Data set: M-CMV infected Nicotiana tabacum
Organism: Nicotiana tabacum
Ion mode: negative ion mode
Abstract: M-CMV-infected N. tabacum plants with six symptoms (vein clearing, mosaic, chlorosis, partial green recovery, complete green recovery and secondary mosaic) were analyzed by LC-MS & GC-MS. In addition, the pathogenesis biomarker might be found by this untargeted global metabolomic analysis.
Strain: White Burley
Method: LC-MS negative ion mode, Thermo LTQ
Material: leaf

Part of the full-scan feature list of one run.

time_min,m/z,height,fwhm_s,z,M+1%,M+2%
4.92,502.6,7.4e2,5,-,-,-
4.92,618.6,6.4e2,5,-,-,-
4.93,307.2,2.8e3,2,-,-,-
4.93,393.1,1.6e3,3,-,-,-
4.93,248.1,1.1e3,2,-,-,-
4.93,348.4,9.6e2,7,-,-,-
4.93,801.4,9.2e2,4,1,69,-
4.93,737.5,8.8e2,5,-,-,-
4.93,286.3,7.2e2,3,-,-,-
4.93,580.7,5.8e2,5,-,-,-
4.93,625.8,5.7e2,4,-,-,-
4.94,435.3,4.8e3,2,1,28,-
4.94,277.3,4.6e3,2,-,-,-
4.94,344.5,2.0e3,2,-,-,-
4.94,503.4,1.7e3,5,1,50,-
4.94,645.4,1.2e3,6,-,-,-
4.94,773.3,8.8e2,3,-,-,-
4.94,756.7,7.3e2,3,-,-,-
4.94,659.6,6.8e2,5,-,-,-
4.94,584.6,6.8e2,8,-,-,-
4.94,612.5,6.1e2,10,-,-,-
4.94,688.6,5.6e2,6,-,-,-
4.94,291.2,5.5e3,2,-,-,-
4.94,321.2,2.3e3,2,1,36,-
4.94,263.2,1.7e3,3,-,-,-
4.94,860.3,1.5e3,3,-,-,-
4.94,212.2,1.3e3,3,-,-,-
4.94,757.2,1.1e3,2,-,-,-
4.94,540.6,8.1e2,5,-,-,-
4.94,324.5,7.7e2,7,-,-,-
4.94,656.6,6.8e2,8,-,-,-
4.94,488.5,6.7e2,6,-,-,-
4.94,539.4,6.3e2,7,-,-,-
4.94,454.4,5.6e2,2,-,-,-
4.94,772.5,5.5e2,13,-,-,-
4.94,518.5,5.4e2,5,-,-,-
4.94,692.4,5.2e2,3,-,-,-
4.95,211.2,2.7e3,2,-,-,-
4.95,111.1,2.0e3,7,-,-,-
4.95,573.4,1.4e3,8,-,-,-
4.95,716.3,1.4e3,3,1,58,-
4.95,238.3,9.5e2,7,-,-,-
4.95,791.5,8.5e2,6,-,-,-
4.95,757.6,7.2e2,7,-,-,-
4.95,511.3,6.8e2,5,-,-,-
4.95,638.6,6.5e2,3,-,-,-
4.95,428.8,6.4e2,4,-,-,-
4.95,581.5,6.3e2,4,-,-,-
4.95,758.6,5.7e2,7,-,-,-
4.96,265.0,3.8e3,5,1,22,-
4.96,437.4,1.9e3,3,-,-,-
4.96,416.4,8.8e2,4,-,-,-
4.96,623.4,7.9e2,6,-,-,-
4.96,480.6,7.1e2,7,-,-,-
4.96,605.2,7.0e2,4,-,-,-
4.96,556.4,5.6e2,8,-,-,-
4.96,710.4,5.3e2,7,-,-,-
4.97,569.3,2.0e3,4,-,-,-
4.97,587.4,2.0e3,8,-,-,-
4.97,608.7,9.1e2,3,-,-,-
4.97,404.5,6.9e2,6,-,-,-
4.97,391.1,6.9e2,10,-,-,-
4.97,663.3,6.1e2,3,-,-,-
4.97,240.2,5.4e2,7,-,-,-
4.98,370.3,1.0e3,6,-,-,-
4.98,611.4,8.0e2,12,-,-,-
4.98,493.4,6.2e2,7,-,-,-
4.98,534.5,5.4e2,4,-,-,-
4.98,699.4,2.1e3,3,-,-,-
4.98,236.2,1.5e3,2,-,-,-
4.98,818.1,1.1e3,6,-,-,-
4.98,751.1,8.2e2,2,-,-,-
4.98,498.6,7.2e2,10,-,-,-
4.98,770.4,6.0e2,4,-,-,-
4.98,738.4,5.4e2,5,-,-,-
4.99,586.4,7.6e2,9,-,-,-
4.99,676.6,7.2e2,6,-,-,-
5.00,356.5,2.2e3,8,-,-,-
5.00,250.9,2.1e3,5,-,-,-
5.00,501.4,1.7e3,4,-,-,-
5.00,382.3,1.3e3,6,-,-,-
5.00,681.3,8.8e2,6,-,-,-
5.00,647.4,6.9e2,12,-,-,-
5.00,478.7,6.0e2,5,-,-,-
5.00,679.1,5.8e2,3,-,-,-
5.00,408.3,5.3e2,13,-,-,-
5.01,334.4,3.3e3,4,-,-,-
5.01,383.2,2.3e3,3,-,-,-
5.01,519.3,1.9e3,2,-,-,-
5.01,467.3,1.3e3,7,-,-,-
5.01,475.3,1.1e3,3,-,-,-
5.01,522.5,1.0e3,8,-,-,-
5.01,739.5,1.0e3,5,-,-,-
5.01,588.5,8.9e2,21,-,-,-
5.01,613.5,8.6e2,3,-,-,-
5.01,574.4,8.4e2,16,-,-,-
5.01,389.0,8.3e2,14,-,-,-
5.01,418.4,7.9e2,8,-,-,-
5.01,391.5,7.2e2,3,-,-,-
5.01,769.3,6.6e2,10,-,-,-
